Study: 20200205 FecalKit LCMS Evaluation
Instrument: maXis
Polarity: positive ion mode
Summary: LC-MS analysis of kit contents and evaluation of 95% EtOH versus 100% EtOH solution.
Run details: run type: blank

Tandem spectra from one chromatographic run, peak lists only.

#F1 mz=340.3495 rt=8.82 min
[83.055:9];[85.072:5];[97.071:6];[109.074:6];[114.065:6];[125.071:4];[128.083:5];[149.110:6];[296.288:5];[303.294:5];[321.303:14];[322.307:9];[338.333:68];[340.348:100]

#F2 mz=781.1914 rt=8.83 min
[178.008:10];[190.883:12];[259.078:7];[266.980:13];[304.182:11];[309.144:8];[312.141:8];[337.096:8];[342.777:7];[374.095:9];[443.114:8];[524.936:7];[587.558:10];[781.193:100]

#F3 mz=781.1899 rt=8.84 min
[169.049:2];[183.042:2];[223.043:4];[266.985:2];[281.041:3];[284.996:3];[345.138:2];[356.056:2];[371.094:4];[429.084:4];[446.116:3];[778.405:2];[779.377:3];[781.192:100]

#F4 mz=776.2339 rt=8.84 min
[178.991:34];[184.870:46];[223.045:41];[225.028:100];[281.039:49];[297.066:34];[299.053:85];[341.013:43];[355.065:88];[371.098:92];[372.101:40];[561.085:34];[773.586:52];[774.638:41]

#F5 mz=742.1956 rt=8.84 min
[147.042:44];[149.019:21];[266.983:23];[281.037:100];[282.040:37];[299.051:69];[301.053:19];[341.015:31];[355.062:32];[359.014:41];[415.030:23];[429.080:22];[430.085:42];[503.107:65]

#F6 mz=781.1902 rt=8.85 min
[80.917:2];[184.873:1];[223.048:3];[300.047:3];[355.068:2];[356.056:2];[357.061:2];[360.026:1];[372.094:3];[373.078:2];[430.081:1];[447.107:3];[505.109:2];[781.189:100]

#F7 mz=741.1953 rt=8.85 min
[147.044:38];[149.020:29];[207.016:27];[221.068:28];[239.079:28];[266.987:32];[281.038:78];[282.036:44];[299.052:100];[326.959:43];[341.004:33];[359.021:27];[416.030:35];[503.106:52]

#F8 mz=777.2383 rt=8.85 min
[225.025:12];[266.985:32];[281.041:30];[299.050:33];[341.007:14];[355.060:100];[357.061:16];[359.020:30];[360.020:17];[371.091:51];[372.103:17];[373.086:15];[430.078:18];[445.120:20]

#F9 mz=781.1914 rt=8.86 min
[123.018:2];[265.008:2];[281.038:2];[284.990:2];[299.065:3];[301.037:2];[355.056:3];[356.066:5];[359.023:3];[371.101:2];[372.099:2];[373.090:4];[445.118:2];[781.193:100]

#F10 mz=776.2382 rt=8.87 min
[207.017:67];[208.017:31];[225.029:46];[266.985:52];[267.983:41];[281.040:80];[283.036:34];[299.056:47];[355.061:100];[356.061:48];[357.061:34];[371.095:68];[429.083:33];[504.106:50]

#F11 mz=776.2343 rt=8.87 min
[209.061:48];[219.065:41];[223.049:69];[266.986:47];[271.103:64];[281.042:52];[292.839:36];[297.070:63];[299.051:49];[300.045:44];[355.060:40];[371.092:100];[371.159:40];[504.125:42]

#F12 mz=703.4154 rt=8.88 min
[205.067:10];[323.170:10];[364.760:10];[445.103:11];[538.274:10];[631.321:11];[660.975:15];[671.392:14];[675.993:11];[685.393:13];[700.979:13];[701.328:15];[701.490:15];[703.409:100]

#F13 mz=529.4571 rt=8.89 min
[109.073:13];[123.089:13];[185.871:13];[190.883:32];[226.937:30];[280.110:15];[283.102:18];[284.103:16];[297.125:19];[321.130:18];[373.197:14];[527.248:21];[527.443:28];[529.455:100]

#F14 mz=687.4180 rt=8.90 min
[99.018:12];[123.017:8];[305.137:7];[309.279:8];[354.978:8];[379.176:7];[519.246:9];[526.292:7];[631.534:7];[685.318:8];[685.437:18];[685.524:9];[685.568:11];[687.421:100]

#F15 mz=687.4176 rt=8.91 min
[136.066:3];[177.071:3];[184.871:3];[193.065:4];[208.011:3];[242.831:3];[281.121:3];[330.162:4];[439.181:3];[649.427:3];[685.342:6];[685.436:8];[685.554:4];[687.414:100]

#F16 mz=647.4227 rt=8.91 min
[156.930:11];[184.870:10];[191.125:15];[192.059:11];[197.052:13];[310.125:12];[365.160:11];[367.105:14];[423.167:13];[439.201:10];[536.703:10];[591.360:13];[610.281:9];[647.423:100]

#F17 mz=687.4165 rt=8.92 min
[197.065:4];[245.050:3];[295.104:3];[335.221:4];[362.159:4];[367.069:5];[447.072:3];[481.234:3];[554.002:4];[569.165:3];[570.681:4];[685.430:13];[685.588:3];[687.417:100]

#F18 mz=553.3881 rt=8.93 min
[123.018:3];[147.057:4];[175.012:4];[193.063:6];[298.337:14];[313.170:8];[319.036:3];[363.182:4];[389.361:4];[534.148:3];[550.523:3];[550.625:100];[551.631:48];[553.388:29]

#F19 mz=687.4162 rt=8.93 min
[184.960:13];[223.079:18];[231.098:15];[254.136:14];[295.139:15];[297.085:13];[313.144:16];[365.093:13];[365.184:13];[685.337:13];[685.441:47];[685.509:18];[685.547:17];[687.416:100]

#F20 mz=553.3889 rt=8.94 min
[184.869:4];[223.126:3];[290.177:3];[298.338:7];[299.339:3];[313.170:23];[314.176:2];[315.167:3];[382.986:2];[550.626:100];[551.262:3];[551.424:3];[551.631:36];[553.388:63]

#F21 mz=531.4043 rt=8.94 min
[97.076:26];[104.973:68];[105.976:17];[111.089:20];[153.033:13];[273.176:23];[291.182:20];[292.189:14];[345.201:29];[346.202:34];[381.158:13];[474.397:13];[529.462:47];[531.404:100]

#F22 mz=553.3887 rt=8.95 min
[102.022:1];[193.059:1];[263.189:3];[298.339:4];[305.139:1];[313.173:27];[314.176:3];[315.172:3];[335.147:2];[353.147:2];[550.628:49];[551.253:2];[551.633:23];[553.390:100]

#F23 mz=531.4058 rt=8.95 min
[85.072:31];[99.088:16];[104.973:100];[111.091:15];[122.985:15];[123.018:12];[169.176:12];[273.177:26];[291.200:15];[345.193:44];[346.199:19];[529.386:11];[529.460:32];[531.408:93]

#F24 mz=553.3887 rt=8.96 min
[80.916:1];[296.316:1];[297.113:1];[298.334:1];[299.337:1];[313.169:25];[314.173:4];[315.177:2];[533.711:1];[550.628:23];[551.239:1];[551.514:1];[551.631:11];[553.389:100]

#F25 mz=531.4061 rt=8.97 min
[85.071:17];[97.073:12];[99.089:7];[104.973:71];[111.091:9];[113.106:5];[122.985:24];[169.176:12];[273.176:22];[291.188:25];[292.192:6];[345.202:35];[346.203:7];[531.405:100]

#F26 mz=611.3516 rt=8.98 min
[123.014:5];[165.068:5];[239.070:5];[281.091:5];[295.137:5];[313.173:32];[314.170:7];[440.233:5];[553.388:100];[554.396:21];[555.399:12];[566.307:5];[609.333:20];[611.348:17]

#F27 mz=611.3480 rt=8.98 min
[134.981:3];[137.036:4];[228.120:3];[313.171:19];[314.170:5];[373.090:4];[553.389:100];[554.393:40];[555.389:14];[573.520:4];[609.338:12];[609.407:3];[609.553:4];[611.342:18]

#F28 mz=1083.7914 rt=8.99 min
[195.165:5];[313.168:28];[314.182:4];[353.136:7];[367.125:5];[441.212:4];[543.251:4];[550.916:5];[553.388:100];[554.393:32];[555.394:4];[579.540:4];[580.935:5];[759.542:4]

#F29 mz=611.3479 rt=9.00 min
[80.917:4];[82.913:5];[83.031:4];[115.055:4];[161.115:3];[165.032:4];[195.086:6];[313.169:13];[351.137:4];[553.390:100];[554.394:16];[555.389:11];[608.381:4];[609.344:13]

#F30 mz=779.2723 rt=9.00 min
[193.066:11];[245.871:11];[247.147:19];[267.110:15];[313.171:39];[380.174:12];[400.725:11];[553.393:100];[554.393:52];[573.719:12];[613.451:13];[713.467:13];[734.791:13];[776.570:14]
